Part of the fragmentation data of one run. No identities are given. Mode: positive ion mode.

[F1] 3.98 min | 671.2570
mz	INTENSITY %
159.113	11
173.098	9
177.059	11
201.094	17
206.048	8
229.117	9
283.172	9
299.166	9
329.172	26
347.186	13
373.193	8
377.228	8
641.236	10
671.258	100

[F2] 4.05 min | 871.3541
mz	INTENSITY %
147.048	3
148.050	4
177.056	15
247.140	4
265.153	3
326.107	3
353.099	3
414.207	3
439.182	4
622.032	3
644.012	5
857.332	3
869.329	4
871.350	100

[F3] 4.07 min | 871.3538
mz	INTENSITY %
147.045	1
161.060	1
177.054	3
201.052	1
247.096	2
248.138	1
253.144	1
413.195	1
414.201	1
595.207	1
644.010	1
868.848	1
869.343	3
871.353	100

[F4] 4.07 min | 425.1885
mz	INTENSITY %
119.051	9
145.031	47
147.045	64
149.061	6
177.056	100
178.059	14
201.056	10
268.096	43
287.199	13
291.064	8
305.215	8
323.088	31
334.239	7
422.159	17

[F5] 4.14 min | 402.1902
mz	INTENSITY %
145.066	29
146.068	5
147.080	6
150.046	5
163.048	4
199.076	6
241.097	64
242.098	11
253.159	24
254.165	4
299.125	13
299.162	100
300.169	14
327.163	4

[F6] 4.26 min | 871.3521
mz	INTENSITY %
177.058	10
193.163	2
251.158	2
353.104	3
366.079	2
366.100	2
379.248	2
567.286	2
581.229	2
599.076	2
695.267	2
705.962	2
770.369	2
871.352	100

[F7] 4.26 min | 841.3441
mz	INTENSITY %
147.042	8
177.057	23
178.059	10
223.093	7
263.138	7
279.140	7
321.103	7
343.082	10
375.217	6
499.286	6
581.233	14
624.656	6
767.400	6
841.343	100

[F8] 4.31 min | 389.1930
mz	INTENSITY %
96.084	5
143.052	8
144.063	5
145.030	6
147.051	5
149.022	5
197.099	5
199.145	9
221.113	5
297.145	24
298.150	9
371.175	5
387.220	6
389.191	100

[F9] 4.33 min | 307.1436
mz	INTENSITY %
117.072	3
119.052	23
120.056	2
131.083	2
144.082	16
145.085	2
147.045	100
148.049	8
163.113	3
193.116	3

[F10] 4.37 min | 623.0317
mz	INTENSITY %
289.942	6
331.953	10
351.960	9
393.970	21
413.976	13
415.973	14
455.987	19
457.984	7
475.994	21
477.989	38
540.006	93
541.009	12
558.018	33
623.033	100

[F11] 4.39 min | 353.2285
mz	INTENSITY %
123.121	12
131.086	14
133.104	9
145.104	23
159.116	20
163.110	10
177.052	11
177.163	15
227.180	15
247.087	8
269.194	9
287.203	11
351.210	8
353.230	100

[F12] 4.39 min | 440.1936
mz	INTENSITY %
117.036	5
145.030	31
146.032	3
149.062	3
177.055	100
178.058	8
293.084	3
307.096	3
308.069	5
325.106	10
351.084	11
352.088	2
422.163	3
440.193	2

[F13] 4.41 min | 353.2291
mz	INTENSITY %
133.103	9
145.104	14
147.118	12
171.119	12
185.128	12
187.144	9
201.124	10
213.166	13
241.193	12
243.171	14
257.183	10
271.210	9
287.198	9
353.228	100

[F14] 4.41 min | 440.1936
mz	INTENSITY %
117.036	4
145.030	30
146.034	4
149.061	3
177.055	100
178.059	11
308.068	9
309.069	2
325.106	7
351.084	10
352.090	2
422.156	5
440.190	3

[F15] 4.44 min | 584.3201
mz	INTENSITY %
104.109	28
125.001	12
147.044	8
177.055	14
184.074	100
185.072	9
312.123	6
422.233	10
424.200	9
425.220	6
475.986	7
496.236	6
558.019	22
559.012	10

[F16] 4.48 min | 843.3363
mz	INTENSITY %
145.031	6
175.042	4
177.055	100
178.060	11
209.083	6
213.055	10
247.120	5
262.084	4
263.136	5
265.173	3
335.094	14
353.102	10
367.116	16
390.130	4

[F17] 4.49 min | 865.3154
mz	INTENSITY %
147.046	21
177.057	24
233.126	9
279.095	8
301.135	7
389.190	8
409.141	8
423.179	10
433.217	8
436.200	9
463.183	16
499.305	8
693.362	10
865.313	100

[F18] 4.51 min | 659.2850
mz	INTENSITY %
145.029	15
177.055	100
178.060	14
248.128	4
265.156	4
323.088	4
325.106	5
341.119	3
351.086	4
439.187	7

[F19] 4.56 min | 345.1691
mz	INTENSITY %
155.086	9
157.104	20
177.057	15
203.106	11
217.086	100
218.092	13
229.086	13
243.100	24
253.158	12
299.161	8
300.166	6
313.180	12
331.188	8
345.166	11

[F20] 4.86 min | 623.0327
mz	INTENSITY %
289.944	7
331.953	11
351.958	8
393.970	23
413.976	15
415.972	15
455.987	20
457.983	7
475.992	23
477.988	39
540.005	100
541.009	12
558.016	35
623.032	94

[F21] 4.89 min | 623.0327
mz	INTENSITY %
289.943	6
331.953	12
351.959	8
393.971	19
413.976	14
415.971	12
455.987	19
457.985	6
475.993	22
477.988	38
540.005	98
541.008	12
558.017	32
623.033	100

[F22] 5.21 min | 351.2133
mz	INTENSITY %
121.102	2
191.039	4
207.101	4
209.050	2
211.094	24
227.056	9
228.059	2
239.087	3
245.068	16
246.073	4
247.068	2
263.079	5
264.084	6
351.211	100

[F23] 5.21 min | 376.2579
mz	INTENSITY %
125.072	3
208.145	4
209.129	20
210.112	3
210.131	3
218.128	9
275.175	11
292.201	30
293.187	18
294.190	3
302.185	35
303.189	5
358.248	3
376.258	100

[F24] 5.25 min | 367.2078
mz	INTENSITY %
147.047	2
154.121	3
191.109	2
195.102	5
205.125	5
207.100	100
208.104	12
209.104	2
221.115	14
224.129	11
233.119	4
242.142	4
333.203	6
367.209	2

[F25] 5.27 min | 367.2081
mz	INTENSITY %
170.119	4
196.133	4
205.119	5
207.099	100
208.101	10
209.106	3
219.098	4
221.116	12
224.129	8
233.116	6
242.138	4
246.123	4
279.118	12
333.205	6

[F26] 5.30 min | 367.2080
mz	INTENSITY %
170.115	7
206.093	4
207.099	100
208.099	6
215.065	3
221.117	11
222.116	3
224.130	12
233.115	4
253.107	3
279.118	8
308.297	3
333.202	8
354.118	3

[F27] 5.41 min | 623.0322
mz	INTENSITY %
289.944	7
331.954	13
351.959	9
393.970	26
413.976	15
415.973	14
455.986	22
457.984	7
475.992	25
477.989	40
540.006	100
541.009	13
558.016	34
623.031	92

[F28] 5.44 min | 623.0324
mz	INTENSITY %
289.941	6
331.954	9
351.958	7
393.970	21
413.976	13
415.971	13
455.987	18
457.985	6
475.993	20
477.988	37
540.006	100
541.010	12
558.018	36
623.033	99

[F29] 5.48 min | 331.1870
mz	INTENSITY %
95.088	8
105.072	9
107.090	6
121.107	6
134.105	6
141.071	9
149.131	11
151.109	8
156.097	6
157.107	8
185.130	8
190.091	6
217.078	7
331.187	100

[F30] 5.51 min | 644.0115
mz	INTENSITY %
165.062	4
282.277	21
283.282	4
300.288	34
301.300	3
318.300	100
319.301	12
331.190	19
332.199	6
333.198	8
335.217	57
336.223	4
602.026	6
644.007	6

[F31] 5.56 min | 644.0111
mz	INTENSITY %
135.112	4
149.058	4
162.049	3
183.123	5
187.113	3
313.186	4
318.303	6
331.187	100
332.192	16
333.202	15
335.216	34
336.224	7
337.106	12
361.216	5

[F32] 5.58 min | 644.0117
mz	INTENSITY %
149.060	28
163.154	4
177.059	6
207.153	5
297.195	4
327.170	4
331.189	100
332.193	14
333.208	19
335.219	17
337.104	36
338.106	9
602.018	5
644.007	12

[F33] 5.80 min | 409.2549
mz	INTENSITY %
139.042	6
156.043	7
169.045	18
183.065	5
197.078	4
223.127	5
225.111	7
269.145	6
281.135	100
282.139	11
321.166	38
322.166	4
368.273	4
397.225	5

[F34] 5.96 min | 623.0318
mz	INTENSITY %
289.942	8
331.954	13
351.960	8
393.970	24
413.976	14
415.972	15
455.986	23
457.982	8
475.993	22
477.989	40
540.005	100
541.008	14
558.016	37
623.031	99

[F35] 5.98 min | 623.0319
mz	INTENSITY %
289.942	9
331.952	12
351.959	9
393.970	25
413.975	16
415.972	16
455.986	21
457.981	7
475.991	22
477.988	37
540.005	100
541.008	11
558.016	36
623.032	94

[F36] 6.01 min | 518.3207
mz	INTENSITY %
104.110	30
105.113	2
146.984	27
184.074	4
313.273	34
314.275	7
415.218	4
459.247	100
460.251	22
461.254	4
518.321	8

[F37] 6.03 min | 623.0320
mz	INTENSITY %
289.942	6
331.952	10
351.958	6
393.970	21
413.974	13
415.972	14
455.985	17
457.983	6
475.993	21
477.990	38
540.005	97
541.007	11
558.015	33
623.031	100

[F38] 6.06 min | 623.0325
mz	INTENSITY %
289.943	6
331.953	9
351.959	8
393.970	24
413.976	13
415.972	12
455.986	20
457.983	6
475.992	21
477.988	40
540.005	100
541.006	11
558.016	33
623.032	96

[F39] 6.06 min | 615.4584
mz	INTENSITY %
301.213	11
319.223	100
320.227	20

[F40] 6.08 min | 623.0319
mz	INTENSITY %
289.942	6
331.952	12
351.959	10
393.970	23
413.976	14
415.972	13
455.986	18
457.984	7
475.992	22
477.989	40
540.006	100
541.008	11
558.016	33
623.031	93

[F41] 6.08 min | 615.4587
mz	INTENSITY %
301.211	14
302.215	3
319.223	100
320.226	19
321.230	3

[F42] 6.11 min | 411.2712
mz	INTENSITY %
97.030	11
107.089	8
113.022	10
155.083	8
156.040	38
169.050	26
183.063	9
197.078	18
225.131	9
240.138	13
248.152	7
257.102	16
281.135	100
282.141	18

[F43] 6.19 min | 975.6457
mz	INTENSITY %
229.075	18
241.074	20
247.085	72
248.088	7
259.085	62
260.089	9
287.114	7
333.173	18
351.183	100
352.186	22
369.193	57
370.197	11
387.204	6
395.172	10

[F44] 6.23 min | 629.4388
mz	INTENSITY %
207.100	21
247.132	9
317.209	100
318.211	24
319.216	3
335.217	5
336.220	3
339.185	2
351.181	8
369.193	13
370.197	2

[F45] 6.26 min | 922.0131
mz	INTENSITY %
317.207	4
339.193	3
351.183	2
369.194	8
370.202	1
627.394	18
628.397	7
629.395	2
629.456	8
630.459	3
631.388	1
677.970	3
789.993	3
922.014	100

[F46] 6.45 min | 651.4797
mz	INTENSITY %
166.097	9
176.118	2
177.126	75
178.129	9
195.099	8
195.136	15
207.100	10
221.115	3
247.085	4
319.224	11
320.228	3
337.233	100
338.239	19
353.198	2

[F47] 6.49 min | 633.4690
mz	INTENSITY %
207.099	23
208.104	3
317.207	5
319.224	100
320.227	20
321.231	3
337.233	7

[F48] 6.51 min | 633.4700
mz	INTENSITY %
207.100	23
208.104	4
319.224	100
320.228	19
321.230	3
337.233	6

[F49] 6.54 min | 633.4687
mz	INTENSITY %
147.121	4
199.103	3
207.100	17
207.178	4
208.182	6
270.143	6
271.153	3
282.185	6
319.224	100
320.228	19
321.232	3
335.217	4
353.201	10
371.204	4

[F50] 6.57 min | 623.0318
mz	INTENSITY %
289.941	6
331.952	13
351.959	9
393.970	24
413.977	14
415.973	15
455.985	19
457.982	8
475.992	25
477.988	40
540.006	100
541.007	12
558.015	33
623.031	98

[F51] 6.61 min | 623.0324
mz	INTENSITY %
289.944	6
331.953	11
351.960	8
393.971	23
413.977	16
415.972	14
455.986	20
457.984	6
475.994	23
477.989	40
540.006	100
541.008	13
558.016	32
623.032	95

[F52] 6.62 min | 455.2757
mz	INTENSITY %
121.106	8
147.077	8
157.102	8
164.022	7
175.007	7
201.122	8
229.241	6
239.176	7
269.183	9
280.247	6
284.333	6
319.227	6
453.521	13
455.273	100

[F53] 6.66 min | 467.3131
mz	INTENSITY %
129.075	3
157.093	2
177.128	3
179.105	3
185.137	2
197.134	3
243.134	2
283.170	5
285.118	3
289.256	3
449.294	4
450.275	3
450.310	2
467.313	100

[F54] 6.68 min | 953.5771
mz	INTENSITY %
282.181	11
355.197	23
395.267	11
440.250	36
441.253	8
652.364	7
653.359	22
654.367	8
738.415	35
739.410	14
769.480	100
770.484	39
771.484	13
851.501	10

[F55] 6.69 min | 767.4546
mz	INTENSITY %
184.072	54
197.131	20
207.101	32
221.115	21
282.177	28
333.206	28
335.148	25
445.250	36
447.235	100
461.246	53
573.338	35
587.346	21
607.342	56
767.462	42

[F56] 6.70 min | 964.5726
mz	INTENSITY %
355.196	36
440.249	50
568.306	13
653.374	23
654.359	15
738.418	60
739.424	14
769.480	16
769.515	13
770.489	25
791.466	100
792.473	51
793.472	24
851.512	15

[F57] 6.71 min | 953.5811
mz	INTENSITY %
282.179	20
355.200	49
395.261	24
440.250	48
523.321	11
652.376	13
653.362	52
654.368	16
738.413	55
739.421	20
769.485	100
770.486	50
771.486	16
851.502	13

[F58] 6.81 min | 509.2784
mz	INTENSITY %
107.032	5
117.076	5
130.052	5
141.091	6
149.095	8
163.147	10
180.994	5
184.073	8
196.132	6
283.268	8
321.106	5
340.318	5
453.211	15
509.278	100

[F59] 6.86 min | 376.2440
mz	INTENSITY %
107.089	6
123.117	10
131.088	12
137.105	7
155.108	6
158.106	9
199.106	8
204.102	8
235.148	7
264.123	22
302.212	8
311.296	7
360.289	6
376.248	100

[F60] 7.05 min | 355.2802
mz	INTENSITY %
99.054	5
109.103	7
117.047	3
117.078	4
131.094	4
181.054	4
184.074	12
230.135	4
313.287	4
317.185	4
335.199	4
336.355	4
338.385	5
355.280	100

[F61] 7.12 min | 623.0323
mz	INTENSITY %
289.943	7
331.953	14
351.960	10
393.969	23
413.976	17
415.974	15
455.986	19
457.983	6
475.993	24
477.989	42
540.005	100
541.011	13
558.016	35
623.032	88

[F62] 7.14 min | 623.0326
mz	INTENSITY %
289.943	8
331.954	13
351.961	8
393.970	23
413.977	17
415.972	14
455.986	21
457.982	6
475.994	25
477.989	35
540.006	100
541.009	12
558.016	34
623.033	83

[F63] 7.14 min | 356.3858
mz	INTENSITY %
100.115	3
296.330	36
297.335	7
338.377	100
339.381	33
340.380	3
354.374	5
354.410	7
356.387	20

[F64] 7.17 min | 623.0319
mz	INTENSITY %
289.943	6
331.954	12
351.959	8
393.970	22
413.976	13
415.971	13
455.987	18
457.983	6
475.993	21
477.988	39
540.006	89
541.009	12
558.018	30
623.033	100

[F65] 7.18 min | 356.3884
mz	INTENSITY %
100.113	6
296.330	38
297.336	10
298.339	2
338.376	100
339.377	24
340.380	4
354.373	7
354.403	8
356.386	19

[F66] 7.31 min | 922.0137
mz	INTENSITY %
147.114	2
304.143	1
333.120	1
335.177	1
355.225	1
390.269	1
481.296	21
482.289	4
483.279	1
677.977	1
789.999	2
790.988	1
919.610	1
922.016	100

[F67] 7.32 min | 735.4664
mz	INTENSITY %
184.074	100
207.099	21
211.060	14
223.131	12
333.202	18
375.180	12
463.266	43
487.265	35
501.281	15
575.353	16
613.375	15
647.377	42
648.382	20
735.465	15

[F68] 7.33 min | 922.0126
mz	INTENSITY %
150.110	1
203.149	1
217.086	1
277.198	1
325.189	1
355.220	1
461.111	1
465.326	1
481.291	12
482.297	4
677.974	2
790.004	3
919.548	2
922.010	100

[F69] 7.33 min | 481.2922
mz	INTENSITY %
98.981	4
133.089	5
149.138	6
193.126	4
267.226	4
289.064	4
292.198	4
297.160	4
325.213	17
355.225	86
356.228	25
443.036	4
461.277	4
481.291	100

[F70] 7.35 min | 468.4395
mz	INTENSITY %
102.094	21
123.119	7
184.173	5
311.292	71
312.296	14
313.304	2
328.320	13
368.351	100
369.354	24
370.357	4
394.367	2
412.377	3
468.438	28

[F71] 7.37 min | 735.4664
mz	INTENSITY %
184.073	100
263.126	34
335.146	33
423.233	36
445.256	34
447.236	93
461.249	58
463.266	39
487.265	61
573.344	33
575.353	60
607.346	61
647.378	60
735.473	33

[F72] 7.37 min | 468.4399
mz	INTENSITY %
102.095	16
123.117	7
267.264	2
311.296	65
312.297	9
328.320	9
329.323	5
368.351	100
369.356	28
370.355	3
465.292	2
465.357	5
466.360	5
468.442	32

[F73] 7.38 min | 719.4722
mz	INTENSITY %
207.097	35
263.122	34
335.145	36
423.234	69
447.235	43
463.267	39
487.263	48
557.347	47
559.363	100
573.375	41
575.355	38
591.352	67
631.376	73
719.466	45

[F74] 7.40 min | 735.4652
mz	INTENSITY %
184.074	100
407.239	52
423.233	74
435.235	60
447.234	73
461.249	36
463.265	32
487.266	61
557.344	45
573.350	31
575.355	90
589.370	32
607.346	43
647.376	65

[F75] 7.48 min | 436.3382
mz	INTENSITY %
98.076	3
109.104	3
119.082	3
133.106	4
153.021	3
177.164	3
207.106	4
238.950	3
249.157	3
280.189	18
281.193	4
324.172	3
359.764	3
436.338	100

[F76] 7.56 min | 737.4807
mz	INTENSITY %
184.074	100
207.099	29
211.056	37
223.133	38
263.123	37
322.139	25
335.149	38
405.229	23
406.230	28
407.240	31
423.235	56
559.359	25
577.375	46
737.489	44

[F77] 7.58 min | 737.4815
mz	INTENSITY %
139.037	22
184.074	100
211.057	30
263.126	26
322.138	27
335.148	23
423.233	54
435.233	29
447.234	38
461.251	35
573.341	33
577.368	38
607.348	26
737.485	34

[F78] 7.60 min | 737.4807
mz	INTENSITY %
184.075	54
207.102	24
263.123	20
335.147	27
407.234	16
445.258	23
447.234	100
448.238	36
461.251	41
573.339	32
577.370	45
591.388	17
607.347	38
737.482	33

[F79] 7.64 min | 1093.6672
mz	INTENSITY %
333.203	9
615.345	8
753.450	8
769.462	9
787.472	7
845.469	7
899.562	7
933.557	24
934.559	13
947.582	10
1005.582	13
1006.592	7
1059.659	7
1093.668	100

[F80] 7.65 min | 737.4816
mz	INTENSITY %
184.074	100
185.077	19
211.059	14
322.139	13
447.234	36
448.243	21
461.253	28
462.250	23
475.266	16
487.270	25
574.346	15
577.367	26
607.343	15
737.480	27

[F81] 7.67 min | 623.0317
mz	INTENSITY %
289.942	6
331.955	9
351.959	8
393.970	20
413.977	15
415.970	13
455.987	17
457.982	6
475.993	20
477.989	35
540.006	91
541.008	11
558.017	28
623.031	100

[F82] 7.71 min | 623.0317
mz	INTENSITY %
289.940	8
331.951	11
351.960	7
393.969	21
413.976	13
415.971	12
455.987	17
457.980	6
475.993	21
477.987	35
540.006	100
541.009	12
558.017	31
623.031	97

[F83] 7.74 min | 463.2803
mz	INTENSITY %
120.082	2
121.105	3
131.051	2
147.118	4
149.058	3
157.091	3
223.063	2
299.063	3
355.223	62
356.227	12
373.236	3
461.322	4
461.364	4
463.281	100

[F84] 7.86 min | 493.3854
mz	INTENSITY %
140.071	4
157.099	4
161.105	4
165.089	4
168.067	5
212.240	5
230.062	3
233.153	4
268.301	3
295.220	6
387.311	4
433.372	3
452.328	5
493.385	100

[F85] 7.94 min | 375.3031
mz	INTENSITY %
157.103	38
195.118	41
197.132	20
208.125	17
209.133	47
211.147	19
221.134	20
223.147	33
234.141	19
235.148	55
249.164	100
250.171	93
251.179	47
375.303	88

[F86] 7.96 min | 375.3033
mz	INTENSITY %
157.101	37
195.118	36
208.125	28
209.131	62
211.151	27
221.128	18
222.141	23
223.149	42
234.140	20
235.147	94
249.165	88
250.171	100
251.177	45
375.303	61

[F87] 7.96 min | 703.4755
mz	INTENSITY %
209.116	30
247.130	28
303.156	41
335.218	42
375.177	25
391.245	34
463.265	40
486.294	40
503.296	28
527.296	98
528.301	22
597.374	46
615.387	100
616.389	44

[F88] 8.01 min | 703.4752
mz	INTENSITY %
207.100	16
211.058	20
263.126	23
335.219	23
391.240	16
445.258	16
446.264	23
463.264	43
475.265	17
487.266	100
488.270	24
557.347	18
575.354	29
615.388	31

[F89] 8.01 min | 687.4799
mz	INTENSITY %
230.142	12
267.117	15
319.222	23
322.173	12
335.224	13
375.251	10
391.255	15
434.257	14
447.272	45
599.393	100
600.396	22
669.474	11
670.476	11
687.484	41

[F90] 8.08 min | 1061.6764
mz	INTENSITY %
333.202	21
335.217	17
349.196	19
629.365	22
635.430	36
715.452	15
741.461	16
755.466	14
813.487	15
973.593	54
974.591	40
975.588	17
1059.665	25
1061.678	100

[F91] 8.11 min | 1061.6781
mz	INTENSITY %
333.203	15
571.355	10
629.366	14
635.425	21
643.382	9
755.469	15
813.482	11
843.556	10
901.569	11
973.587	76
974.593	45
975.602	14
1059.663	9
1061.679	100

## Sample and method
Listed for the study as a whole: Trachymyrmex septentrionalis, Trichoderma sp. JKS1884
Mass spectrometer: maXis
Study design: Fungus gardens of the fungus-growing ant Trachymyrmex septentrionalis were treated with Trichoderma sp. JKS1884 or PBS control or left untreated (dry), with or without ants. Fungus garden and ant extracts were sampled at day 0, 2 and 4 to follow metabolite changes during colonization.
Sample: treatment: PBS control; time: day 0; extract: dichloromethane:methanol 2:1; material: fungus garden
Dataset: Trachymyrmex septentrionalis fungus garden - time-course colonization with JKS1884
